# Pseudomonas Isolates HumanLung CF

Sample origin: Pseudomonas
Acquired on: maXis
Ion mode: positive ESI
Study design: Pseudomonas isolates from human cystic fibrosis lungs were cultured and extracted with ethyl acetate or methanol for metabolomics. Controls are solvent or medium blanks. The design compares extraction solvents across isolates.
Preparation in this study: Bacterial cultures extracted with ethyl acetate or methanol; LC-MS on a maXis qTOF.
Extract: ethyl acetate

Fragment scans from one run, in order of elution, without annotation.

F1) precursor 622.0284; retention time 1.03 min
211.9325 / 657, 230.9240 / 682, 332.9255 / 682, 351.9666 / 695, 413.9779 / 806, 432.9084 / 794, 475.9950 / 707, 540.0063 / 1476, 555.1370 / 782, 622.0281 / 9999

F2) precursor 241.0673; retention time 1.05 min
159.0647 / 2622, 179.0587 / 1352, 180.0677 / 2455, 181.0466 / 3054, 193.0740 / 1715, 195.0898 / 5019, 196.0959 / 1018, 211.8107 / 753, 239.0815 / 9999, 241.0665 / 7768

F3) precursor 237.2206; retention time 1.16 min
110.0178 / 1479, 136.0683 / 1561, 151.0706 / 1452, 153.0592 / 1506, 159.0662 / 3835, 180.0673 / 3862, 195.0291 / 1479, 195.0906 / 9999, 235.2222 / 1534, 237.2223 / 2712

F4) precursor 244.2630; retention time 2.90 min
146.0586 / 756, 153.1415 / 460, 184.0744 / 550, 187.0867 / 887, 189.1307 / 460, 190.7925 / 632, 200.0592 / 566, 226.1814 / 1280, 242.1499 / 501, 244.2638 / 9999

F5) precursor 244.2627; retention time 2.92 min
142.0636 / 395, 172.0740 / 400, 187.0878 / 680, 208.1739 / 464, 215.0824 / 437, 226.1773 / 906, 226.2155 / 458, 227.1830 / 495, 242.1575 / 653, 244.2634 / 9999

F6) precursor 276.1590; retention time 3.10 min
83.0573 / 810, 111.0447 / 887, 135.1135 / 887, 175.0566 / 2018, 191.0567 / 1483, 204.0632 / 841, 238.0560 / 1223, 258.1471 / 1376, 274.1791 / 1116, 276.1582 / 9999

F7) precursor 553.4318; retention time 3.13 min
170.0203 / 487, 179.9550 / 531, 266.1508 / 2282, 295.2609 / 478, 310.2718 / 9999, 311.2739 / 1761, 400.9568 / 469, 409.0732 / 575, 477.3800 / 673, 527.9822 / 496

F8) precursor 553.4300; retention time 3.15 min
244.1701 / 805, 264.1344 / 871, 266.1496 / 1732, 295.3292 / 524, 310.2719 / 9999, 311.2005 / 524, 311.2731 / 1798, 359.0677 / 599, 509.6913 / 571, 512.2729 / 608

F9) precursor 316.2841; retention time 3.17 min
107.1256 / 788, 134.0810 / 1979, 184.0769 / 1561, 185.0727 / 788, 193.0249 / 897, 225.1281 / 958, 276.8887 / 881, 314.2088 / 1963, 314.3354 / 1144, 316.2853 / 9999

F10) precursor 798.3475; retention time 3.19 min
406.1595 / 1273, 407.1618 / 1595, 409.1612 / 9999, 422.1864 / 1324, 543.1997 / 1273, 588.2104 / 1528, 693.2619 / 1290, 694.2678 / 3498, 695.2600 / 2920, 798.3524 / 6962

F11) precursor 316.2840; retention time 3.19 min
188.0730 / 995, 255.1696 / 879, 273.1107 / 1028, 296.0851 / 895, 305.1265 / 945, 313.7855 / 912, 314.2066 / 1045, 314.3032 / 1360, 314.3849 / 929, 316.2852 / 9999

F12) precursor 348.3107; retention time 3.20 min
113.0983 / 778, 164.0748 / 868, 164.9195 / 808, 179.0724 / 778, 206.9421 / 973, 220.1229 / 808, 261.9875 / 793, 286.7450 / 823, 310.6811 / 883, 348.3091 / 9999
